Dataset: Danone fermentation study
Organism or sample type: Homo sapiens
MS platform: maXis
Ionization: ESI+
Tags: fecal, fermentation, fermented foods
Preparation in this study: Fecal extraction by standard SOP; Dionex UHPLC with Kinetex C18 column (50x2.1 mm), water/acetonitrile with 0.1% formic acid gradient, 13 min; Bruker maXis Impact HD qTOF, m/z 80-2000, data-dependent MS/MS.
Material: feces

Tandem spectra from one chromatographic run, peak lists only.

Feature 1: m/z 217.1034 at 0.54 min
{"mz_array": [102.970,105.033,111.036,113.039,116.105,117.077,118.063,126.039,129.065,129.101,131.003,132.100,145.042,169.016,177.044,179.000,181.040,181.088,192.999,193.034,195.021,195.047,197.009,197.061,204.057,206.003,215.023,217.104],
 "intensity_array": [0.031,0.139,0.031,0.037,0.023,0.021,0.026,0.027,0.023,0.025,0.023,0.029,0.027,0.044,0.030,0.130,0.028,0.026,0.027,0.030,0.041,0.126,0.097,0.030,0.102,0.026,0.131,1.000]}

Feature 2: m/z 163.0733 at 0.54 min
{"mz_array": [95.048,105.034,106.037,120.082,127.074,132.025,135.035,145.085,148.038,163.075],
 "intensity_array": [0.149,0.430,0.102,0.075,0.068,0.125,0.064,0.108,0.102,1.000]}

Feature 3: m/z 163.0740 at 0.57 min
{"mz_array": [105.033,118.063,120.079,134.962,145.057,163.076],
 "intensity_array": [0.249,0.049,0.049,0.052,0.062,1.000]}

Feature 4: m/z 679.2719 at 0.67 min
{"mz_array": [105.034,110.974,129.148,149.053,167.074,217.065,257.062,294.870,334.067,337.062,337.105,338.107,354.991,364.820,365.006,365.135,366.136,375.947,404.887,446.006,455.376,502.874,531.500,563.560,573.515,580.191,581.154,662.800],
 "intensity_array": [0.031,0.032,0.030,0.033,0.030,0.033,0.028,0.025,0.026,0.036,0.654,0.149,0.025,0.044,0.028,1.000,0.245,0.032,0.061,0.025,0.028,0.026,0.030,0.027,0.051,0.030,0.042,0.032]}

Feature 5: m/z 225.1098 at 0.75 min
{"mz_array": [81.066,105.037,126.049,131.002,136.924,149.100,152.074,164.820,179.119,187.027,189.022,198.023,200.951,200.971,207.064,208.099,209.046,225.110],
 "intensity_array": [0.071,0.117,0.065,0.071,0.062,0.071,0.088,0.058,0.078,0.078,0.055,0.133,0.123,0.107,0.104,0.058,0.081,1.000]}

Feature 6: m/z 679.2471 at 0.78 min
{"mz_array": [105.034,157.086,163.078,179.035,278.864,279.001,337.051,337.100,338.113,339.124,351.025,360.940,365.133,366.077,366.144,367.135,396.105,407.157,408.009,446.928,490.090,512.503,520.893,547.605,603.720,604.884,620.623,672.827],
 "intensity_array": [0.031,0.032,0.039,0.032,0.031,0.031,0.048,0.465,0.197,0.063,0.030,0.039,1.000,0.035,0.136,0.063,0.031,0.028,0.030,0.030,0.033,0.031,0.032,0.027,0.027,0.032,0.037,0.031]}

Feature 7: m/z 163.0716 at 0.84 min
{"mz_array": [100.995,105.035,109.062,113.963,127.113,131.131,144.992,163.073],
 "intensity_array": [0.117,0.611,0.063,0.057,0.054,0.096,0.057,1.000]}

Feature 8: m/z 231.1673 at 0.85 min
{"mz_array": [86.098,105.029,127.103,129.048,139.010,163.069,167.005,179.003,184.125,185.045,200.056,203.021,213.072,213.091,214.092,215.026,218.066,219.011,228.090],
 "intensity_array": [0.475,0.888,0.363,0.275,0.400,0.438,0.250,0.225,0.387,0.450,0.213,0.438,0.312,0.312,0.500,1.000,0.450,0.375,0.500]}

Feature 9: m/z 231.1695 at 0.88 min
{"mz_array": [85.100,86.093,95.054,98.987,105.033,113.057,114.855,132.104,141.000,142.034,153.030,154.988,168.077,171.098,176.066,187.095,197.008,198.062,215.027,215.989,217.070,220.048],
 "intensity_array": [0.234,1.000,0.324,0.234,0.441,0.243,0.153,0.252,0.216,0.243,0.297,0.153,0.171,0.189,0.243,0.207,0.198,0.306,0.784,0.441,0.198,0.324]}

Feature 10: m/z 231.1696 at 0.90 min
{"mz_array": [86.099,105.035,127.042,133.086,163.080,170.118,189.022,189.043,191.023,197.004,209.038,209.060,212.101,217.063,218.069,219.045,231.166],
 "intensity_array": [1.000,0.742,0.215,0.226,0.280,0.344,0.194,0.387,0.323,0.247,0.624,0.538,0.237,0.237,0.194,0.376,0.624]}

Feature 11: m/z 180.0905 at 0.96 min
{"mz_array": [79.060,96.997,98.977,102.971,107.088,118.046,123.046,125.095,127.052,129.972,137.021,141.022,143.060,143.105,144.064,144.108,147.020,159.069,162.081,163.030,163.076,165.043,167.066,171.034,171.086,175.024,177.050,180.090],
 "intensity_array": [0.077,0.062,0.034,0.060,0.082,0.104,0.045,0.174,0.109,0.032,0.039,0.074,0.030,0.034,0.059,0.032,0.039,0.037,0.067,0.099,0.039,0.042,0.044,0.044,0.997,0.028,0.039,1.000]}

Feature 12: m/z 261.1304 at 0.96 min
{"mz_array": [81.073,98.976,99.046,100.114,132.096,141.024,143.084,143.106,151.069,154.907,159.848,162.072,164.979,171.087,171.974,173.081,176.055,179.855,180.091,181.020,181.056,196.078,217.074,225.097,235.088,245.054,252.133,261.129],
 "intensity_array": [0.053,0.030,0.034,0.030,0.029,0.032,0.030,0.130,0.025,0.043,0.036,0.028,0.029,0.277,0.030,0.034,0.043,0.035,1.000,0.040,0.031,0.039,0.167,0.040,0.039,0.030,0.031,0.894]}

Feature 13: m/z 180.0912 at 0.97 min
{"mz_array": [79.053,85.066,107.050,115.004,118.050,126.099,141.956,142.036,143.106,144.031,144.064,144.991,147.047,159.040,159.060,162.080,171.086,171.131,180.091],
 "intensity_array": [0.053,0.024,0.039,0.026,0.042,0.022,0.021,0.033,0.022,0.029,0.114,0.030,0.025,0.035,0.032,0.077,1.000,0.024,0.762]}

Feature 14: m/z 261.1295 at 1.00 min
{"mz_array": [97.066,105.032,125.094,143.104,144.078,155.015,155.072,164.059,170.061,171.089,173.135,180.090,183.097,199.056,207.002,215.036,217.079,233.072,240.026,241.076,243.034,243.057,247.928,252.033,261.129],
 "intensity_array": [0.028,0.028,0.048,0.100,0.017,0.026,0.035,0.023,0.022,0.126,0.029,0.279,0.060,0.048,0.020,0.037,0.066,0.018,0.020,0.037,0.038,0.036,0.034,0.033,1.000]}

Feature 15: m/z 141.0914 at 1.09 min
{"mz_array": [74.955,81.068,85.026,94.037,95.976,97.064,97.969,98.070,98.974,100.988,113.961,117.037,118.045,124.036,125.093,127.048,128.054,129.063,130.056,131.970,132.981,133.835,141.093],
 "intensity_array": [0.077,0.073,0.093,0.087,0.080,1.000,0.083,0.170,0.063,0.087,0.253,0.103,0.180,0.077,0.087,0.153,0.137,0.113,0.087,0.057,0.060,0.107,0.610]}

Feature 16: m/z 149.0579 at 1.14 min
{"mz_array": [97.065,103.005,105.033,107.951,121.967,122.017,123.990,125.039,126.045,129.988,131.976,133.987,139.061,149.059],
 "intensity_array": [0.016,0.016,0.187,0.015,0.011,0.017,0.019,0.016,0.019,0.012,0.011,0.026,0.016,1.000]}

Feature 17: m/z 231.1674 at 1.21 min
{"mz_array": [86.088,105.032,116.069,121.026,123.067,131.046,132.105,141.086,149.070,167.109,179.007,182.056,187.070,197.012,199.014,209.078,215.058,215.086,218.070,221.038,231.170],
 "intensity_array": [0.137,0.496,0.130,0.209,0.209,0.223,0.245,0.180,0.288,0.130,0.489,0.158,0.144,0.223,0.194,0.122,0.173,0.273,0.194,0.223,1.000]}

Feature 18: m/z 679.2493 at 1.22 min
{"mz_array": [126.098,331.750,337.042,337.104,338.105,365.135,366.140,367.143,368.147,370.973,437.931,455.074,455.455,458.850,472.990,478.291,487.971,489.940,505.974,507.923,509.038,534.931,540.882,550.477,583.562,608.074,617.502,666.997],
 "intensity_array": [0.036,0.028,0.024,0.576,0.090,1.000,0.336,0.064,0.037,0.025,0.032,0.026,0.042,0.024,0.033,0.037,0.033,0.025,0.045,0.027,0.025,0.026,0.034,0.033,0.042,0.029,0.028,0.026]}

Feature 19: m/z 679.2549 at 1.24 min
{"mz_array": [160.973,217.081,262.983,337.104,338.107,339.112,365.138,366.138,366.245,384.964,448.961,548.472,581.836],
 "intensity_array": [0.023,0.021,0.033,0.312,0.085,0.028,1.000,0.255,0.022,0.021,0.021,0.021,0.029]}

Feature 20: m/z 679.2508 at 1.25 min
{"mz_array": [226.214,311.067,328.000,330.898,337.106,337.149,338.108,339.106,340.922,350.032,365.136,366.093,366.141,368.142,378.134,409.403,413.954,454.985,468.814,480.112,501.264,502.171,523.115,575.648,577.058,592.080,598.932,604.058],
 "intensity_array": [0.032,0.029,0.032,0.025,0.548,0.041,0.104,0.025,0.023,0.037,1.000,0.055,0.189,0.029,0.032,0.037,0.029,0.032,0.038,0.028,0.037,0.028,0.026,0.043,0.024,0.049,0.024,0.024]}

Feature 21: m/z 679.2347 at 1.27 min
{"mz_array": [204.118,286.045,296.934,336.111,337.104,338.052,338.106,339.089,354.861,362.883,364.699,365.135,366.138,367.140,368.042,369.954,381.016,389.045,404.065,449.283,454.793,486.981,510.667,523.493,525.020,558.539,574.011,602.998],
 "intensity_array": [0.034,0.035,0.028,0.028,0.368,0.028,0.046,0.031,0.040,0.029,0.038,1.000,0.236,0.027,0.033,0.032,0.035,0.026,0.040,0.026,0.027,0.027,0.026,0.029,0.027,0.034,0.038,0.039]}

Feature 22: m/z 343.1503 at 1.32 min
{"mz_array": [95.049,105.031,140.066,143.048,163.049,163.075,164.078,177.993,183.101,184.104,219.017,243.053,290.063,314.102,324.156,341.150],
 "intensity_array": [0.021,0.194,0.022,0.020,0.053,1.000,0.224,0.022,0.036,0.024,0.035,0.022,0.037,0.021,0.022,0.028]}

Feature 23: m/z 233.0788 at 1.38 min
{"mz_array": [102.049,105.033,122.039,144.000,144.022,148.072,179.003,186.049,188.068,189.045,195.025,197.009,209.048,211.019,218.074,221.032,233.080],
 "intensity_array": [0.051,0.083,0.039,0.039,0.035,0.029,0.051,0.046,0.029,0.051,0.046,0.121,0.054,0.027,0.086,0.040,1.000]}

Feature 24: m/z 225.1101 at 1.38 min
{"mz_array": [124.045,126.060,131.085,136.091,140.045,149.099,156.985,159.968,160.987,161.964,165.047,172.007,189.081,203.059,204.013,207.133,208.138,213.982,225.107],
 "intensity_array": [0.058,0.078,0.060,0.066,0.052,0.082,0.044,0.062,0.040,0.050,0.040,0.042,0.036,0.048,0.046,0.044,0.044,0.056,1.000]}

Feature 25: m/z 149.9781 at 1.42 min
{"mz_array": [77.039,97.990,102.994,105.033,105.958,106.028,122.015,123.078,130.966,131.987,149.979],
 "intensity_array": [0.171,0.109,0.114,1.000,0.123,0.147,0.095,0.114,0.090,0.100,0.228]}

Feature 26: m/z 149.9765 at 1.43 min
{"mz_array": [92.109,98.998,105.033,122.022,132.006,133.077,134.957,149.976],
 "intensity_array": [0.090,0.090,1.000,0.086,0.340,0.137,0.121,0.324]}

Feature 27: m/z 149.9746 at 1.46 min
{"mz_array": [84.959,86.007,105.002,105.034,105.071,106.035,108.044,110.004,118.938,128.018,132.004,135.001,138.048,147.047,149.976],
 "intensity_array": [0.096,0.069,0.103,1.000,0.111,0.172,0.100,0.130,0.080,0.084,0.111,0.077,0.107,0.149,0.410]}

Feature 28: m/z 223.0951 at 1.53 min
{"mz_array": [105.031,115.110,133.047,141.957,145.005,150.986,159.983,160.038,169.010,179.052,181.085,183.014,200.974,204.046,210.103,211.069,223.092],
 "intensity_array": [0.032,0.033,0.020,0.021,0.027,0.022,0.032,0.022,0.024,0.035,0.027,0.020,0.044,0.034,0.022,0.026,1.000]}

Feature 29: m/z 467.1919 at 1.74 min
{"mz_array": [135.085,139.044,149.061,170.988,182.015,190.957,209.036,217.056,235.997,244.885,246.994,250.873,255.145,261.104,268.970,285.068,332.129,340.144,353.001,367.207,390.848,403.063,413.802,415.095,423.900,448.986,457.198,467.188],
 "intensity_array": [0.060,0.071,0.050,0.053,0.050,0.053,0.055,0.053,0.055,0.063,0.068,0.083,0.073,0.058,0.068,0.068,0.073,0.065,0.053,0.078,0.055,0.083,0.060,0.060,0.068,0.053,0.055,1.000]}

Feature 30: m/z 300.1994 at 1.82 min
{"mz_array": [89.059,106.036,113.062,116.069,117.996,122.037,131.070,133.085,137.059,143.069,149.057,177.113,178.102,200.103,233.061,234.069,239.164,246.872,253.154,265.179,269.008,273.063,277.149,283.174,284.188,285.062,286.035,298.210],
 "intensity_array": [0.275,0.069,0.081,0.127,0.072,0.069,0.069,0.344,0.159,0.072,0.104,0.124,0.066,0.104,0.066,0.104,0.133,0.072,0.075,0.084,0.081,0.075,0.081,1.000,0.289,0.075,0.110,0.081]}

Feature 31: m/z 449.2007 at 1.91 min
{"mz_array": [136.049,141.023,163.075,169.069,172.091,174.087,181.040,185.082,187.123,193.104,199.058,203.032,213.067,221.071,245.984,247.046,260.975,263.066,270.062,276.124,302.005,307.072,347.024,371.131,400.928,403.009,432.195,449.197],
 "intensity_array": [0.083,0.068,0.071,0.102,0.099,0.086,0.108,0.123,0.071,0.068,0.071,0.089,0.077,0.105,0.074,0.071,0.068,0.083,0.093,0.077,0.093,0.099,0.074,0.105,0.099,0.083,0.077,1.000]}

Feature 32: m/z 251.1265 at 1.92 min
{"mz_array": [86.096,99.041,105.032,109.077,112.079,116.984,125.099,132.083,132.959,135.070,137.021,159.011,174.967,176.922,179.068,180.002,182.051,186.042,205.974,206.118,207.987,215.136,219.024,221.078,233.162,243.089,245.027,251.127],
 "intensity_array": [0.063,0.070,0.054,0.047,0.049,0.059,0.049,0.084,0.037,0.063,0.054,0.052,0.044,0.077,0.047,0.040,0.056,0.061,0.059,0.201,0.080,0.073,0.042,0.042,0.049,0.080,0.044,1.000]}

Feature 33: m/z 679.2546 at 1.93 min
{"mz_array": [185.086,283.838,332.766,337.105,338.114,364.311,365.089,365.137,366.138,367.141,379.928,403.967,459.085,476.897,495.122,503.540,504.118,584.540],
 "intensity_array": [0.025,0.020,0.026,0.569,0.066,0.022,0.049,1.000,0.155,0.033,0.023,0.023,0.025,0.023,0.022,0.020,0.040,0.020]}

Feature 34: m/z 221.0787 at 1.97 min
{"mz_array": [84.081,88.071,123.043,128.984,139.017,151.054,160.991,163.040,163.071,163.095,170.013,177.090,181.045,193.084,199.060,203.132,209.034,209.069,213.015,221.078],
 "intensity_array": [0.085,0.048,0.072,0.064,0.053,0.043,0.075,0.056,0.056,0.051,0.069,0.045,0.091,0.067,0.080,0.051,0.091,0.053,0.056,1.000]}

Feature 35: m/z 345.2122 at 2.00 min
{"mz_array": [105.033,106.038,123.034,123.085,141.100,149.065,149.095,152.070,153.057,153.074,162.924,163.075,164.079,165.080,177.006,182.074,183.072,185.078,186.123,209.073,214.118,261.072,268.065,274.032,283.058,299.093,310.132,314.119],
 "intensity_array": [0.322,0.116,0.046,0.057,0.093,0.052,0.050,0.046,0.050,0.050,0.062,1.000,0.091,0.070,0.055,0.057,0.054,0.161,0.171,0.062,0.136,0.077,0.046,0.048,0.080,0.073,0.055,0.050]}

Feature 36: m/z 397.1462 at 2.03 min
{"mz_array": [85.033,85.066,87.103,102.063,131.048,148.077,167.069,198.072,201.022,209.077,213.109,215.026,225.917,235.095,240.010,267.047,290.092,298.068,301.046,312.067,337.109,345.138,351.068,360.154,363.147,377.315,395.124,397.146],
 "intensity_array": [0.030,0.028,0.034,0.031,0.033,0.033,0.042,0.028,0.029,0.051,0.027,0.034,0.034,0.129,0.040,0.029,0.039,0.035,0.036,0.030,0.052,0.040,0.027,0.029,0.029,0.032,0.033,1.000]}

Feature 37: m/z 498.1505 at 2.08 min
{"mz_array": [97.027,133.049,153.055,154.062,161.015,169.064,170.060,185.036,185.080,186.084,194.057,197.085,209.079,227.054,227.095,237.028,263.095,268.070,281.102,299.093,299.119,317.130,337.106,347.139,403.089,405.228,471.121,498.147],
 "intensity_array": [0.036,0.131,0.175,0.074,0.047,0.035,0.074,0.036,1.000,0.081,0.078,0.036,0.125,0.035,0.121,0.035,0.042,0.061,0.124,0.047,0.042,0.091,0.046,0.036,0.041,0.042,0.041,0.465]}

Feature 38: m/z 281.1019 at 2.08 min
{"mz_array": [98.976,112.988,114.067,115.044,125.065,127.037,146.995,153.053,156.081,158.994,177.004,183.065,184.066,185.013,185.081,195.016,195.069,202.046,204.077,211.053,232.063,238.014,242.044,259.065,260.071,268.070,277.071,281.102],
 "intensity_array": [0.186,0.129,0.164,0.138,0.116,0.138,0.123,0.277,0.113,0.148,0.223,0.264,0.170,0.135,0.450,0.129,0.195,0.110,0.126,0.164,0.271,0.113,0.154,0.406,0.107,1.000,0.245,0.167]}

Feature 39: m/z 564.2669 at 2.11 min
{"mz_array": [122.165,123.039,137.060,153.091,170.989,187.105,188.103,189.122,233.083,238.064,249.081,249.121,251.126,252.124,288.155,289.100,297.086,298.036,328.279,337.108,337.160,338.105,365.138,366.140,378.163,416.118,437.081,505.286],
 "intensity_array": [0.061,0.070,0.166,0.057,0.070,0.284,0.057,0.061,0.072,0.057,0.068,0.125,1.000,0.177,0.133,0.070,0.061,0.059,0.079,0.267,0.072,0.127,0.101,0.098,0.105,0.061,0.063,0.072]}

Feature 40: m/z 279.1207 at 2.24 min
{"mz_array": [80.050,84.080,85.068,107.085,123.034,124.107,126.026,136.059,139.041,151.075,167.084,206.124,207.017,209.080,211.941,218.085,231.084,242.097,249.907,251.074,253.044,259.127,262.154,267.073,279.122],
 "intensity_array": [0.050,0.041,0.045,0.100,0.061,0.089,0.048,0.063,0.076,0.041,0.035,0.050,0.037,0.039,0.043,0.041,0.074,0.037,0.080,0.063,0.041,0.037,0.041,0.048,1.000]}

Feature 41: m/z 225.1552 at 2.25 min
{"mz_array": [111.045,113.996,123.076,137.106,140.041,152.077,155.974,163.113,165.071,168.064,169.051,179.102,179.152,182.056,182.896,199.035,202.048,203.056,206.116,207.026,207.147,207.264,208.046,212.980,213.978,215.024],
 "intensity_array": [0.200,0.200,0.336,0.229,0.164,0.157,0.157,0.157,0.200,0.121,0.157,0.186,0.314,0.114,0.129,0.243,0.293,0.143,0.136,0.207,1.000,0.179,0.171,0.207,0.186,0.136]}

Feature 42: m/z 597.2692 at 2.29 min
{"mz_array": [138.056,138.089,141.051,156.018,252.134,264.049,281.136,282.138,283.147,284.155,289.013,292.862,293.074,332.085,337.106,338.106,338.192,339.107,365.152,385.869,419.116,441.138,458.224,491.114,502.074,533.153,548.227,573.555],
 "intensity_array": [0.112,0.064,0.074,0.062,0.114,0.062,0.217,0.138,1.000,0.155,0.060,0.062,0.060,0.081,0.569,0.112,0.079,0.131,0.083,0.062,0.064,0.076,0.064,0.074,0.062,0.064,0.064,0.067]}

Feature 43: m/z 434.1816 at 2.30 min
{"mz_array": [81.033,123.045,139.039,147.044,151.038,162.115,165.053,173.052,175.075,177.050,181.048,200.968,207.067,211.094,216.142,219.164,233.072,243.065,256.011,272.108,282.110,303.086,304.084,310.751,311.076,312.908,344.126,364.123],
 "intensity_array": [0.024,0.050,0.056,0.061,0.195,0.028,0.026,0.028,0.023,0.044,0.042,0.024,0.051,0.036,0.028,0.028,0.074,0.024,0.026,0.030,0.033,1.000,0.147,0.031,0.022,0.035,0.029,0.024]}

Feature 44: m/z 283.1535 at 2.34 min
{"mz_array": [93.001,105.032,110.993,115.114,116.981,119.083,163.068,171.072,189.087,190.037,193.990,199.014,200.062,203.001,204.113,208.020,215.101,221.058,225.032,237.155,247.129,251.088,265.143,270.017,270.067,279.075,281.133,283.151],
 "intensity_array": [0.047,0.099,0.045,0.037,0.039,0.045,0.037,0.061,0.040,0.047,0.037,0.042,0.063,0.074,0.048,0.042,0.069,0.040,0.058,0.042,0.052,0.057,0.141,0.040,0.058,0.045,0.116,1.000]}

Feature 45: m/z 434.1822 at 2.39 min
{"mz_array": [121.064,139.037,147.045,151.039,152.043,161.065,163.038,173.045,173.062,181.080,207.104,215.069,217.085,235.067,251.127,256.125,296.853,303.085,304.066,304.087,323.085,357.195,362.817,415.270,417.980,418.244,423.713,432.250],
 "intensity_array": [0.029,0.068,0.108,0.248,0.046,0.056,0.071,0.029,0.031,0.031,0.038,0.036,0.075,0.028,0.030,0.036,0.030,1.000,0.042,0.052,0.028,0.029,0.030,0.046,0.035,0.035,0.034,0.034]}

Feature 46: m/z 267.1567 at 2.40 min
{"mz_array": [81.072,83.047,86.095,95.046,96.055,105.033,124.036,137.062,145.104,154.939,160.989,161.108,163.109,166.071,202.080,207.101,215.028,226.964,229.743,233.119,235.036,237.154,239.107,240.089,249.151,256.131,265.148,267.157],
 "intensity_array": [0.028,0.043,0.025,0.032,0.024,0.029,0.033,0.052,0.029,0.031,0.025,0.027,0.045,0.024,0.046,0.032,0.028,0.024,0.031,0.026,0.029,0.031,0.040,0.035,0.030,0.030,0.026,1.000]}

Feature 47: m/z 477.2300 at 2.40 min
{"mz_array": [81.030,87.043,110.068,115.058,117.095,122.032,135.049,190.041,215.019,227.078,233.069,236.997,267.104,267.155,286.104,291.055,309.084,323.157,337.106,345.102,346.087,359.118,365.179,441.078,455.229,463.198,475.313,477.231],
 "intensity_array": [0.028,0.031,0.027,0.033,0.043,0.044,0.027,0.029,0.029,0.039,0.053,0.032,0.030,0.058,0.029,0.032,0.032,0.035,0.117,0.031,0.030,0.032,0.039,0.044,0.051,0.029,0.043,1.000]}

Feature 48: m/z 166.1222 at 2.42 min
{"mz_array": [84.957,96.042,103.057,105.032,107.087,119.060,121.104,123.079,125.092,134.012,143.005,143.994,149.010,149.096,161.999,163.030,166.121],
 "intensity_array": [0.066,0.075,0.106,0.147,0.075,0.078,0.091,0.066,0.081,0.062,0.072,0.134,0.097,0.106,0.075,0.069,1.000]}

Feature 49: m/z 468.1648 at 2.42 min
{"mz_array": [99.041,123.047,135.047,139.037,151.041,165.057,177.026,179.148,185.057,193.054,235.092,251.078,261.106,276.051,283.149,285.058,303.087,304.093,314.139,345.116,383.049,424.256,427.122,430.146,434.051,437.040,452.093,465.051],
 "intensity_array": [0.055,0.073,0.055,0.079,0.127,0.119,0.051,0.053,0.057,0.061,0.061,0.089,0.071,0.059,0.067,0.053,1.000,0.107,0.048,0.057,0.055,0.067,0.067,0.053,0.059,0.055,0.093,0.055]}

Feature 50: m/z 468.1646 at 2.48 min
{"mz_array": [101.023,123.040,139.048,151.014,151.039,152.059,181.053,188.076,193.077,207.065,211.125,213.120,229.147,231.052,233.094,241.127,242.148,243.094,249.065,255.083,273.094,303.087,304.093,351.126,353.051,362.132,365.095,374.131],
 "intensity_array": [0.062,0.054,0.089,0.064,0.279,0.052,0.081,0.062,0.075,0.062,0.052,0.108,0.054,0.060,0.052,0.060,0.075,0.064,0.116,0.052,0.054,1.000,0.062,0.065,0.071,0.054,0.058,0.058]}

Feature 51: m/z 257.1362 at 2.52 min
{"mz_array": [87.043,93.068,97.065,102.070,111.077,129.888,135.115,142.074,142.999,144.108,168.077,172.989,185.054,187.059,193.134,193.994,197.006,202.110,203.053,211.099,215.054,219.071,221.100,223.000,236.075,237.154,247.144,257.134],
 "intensity_array": [0.076,0.098,0.089,0.079,0.070,0.108,0.083,0.098,0.083,0.060,0.098,0.070,0.063,0.083,0.079,0.105,0.073,0.083,0.057,0.098,0.114,0.063,0.057,0.057,0.067,0.057,0.079,1.000]}
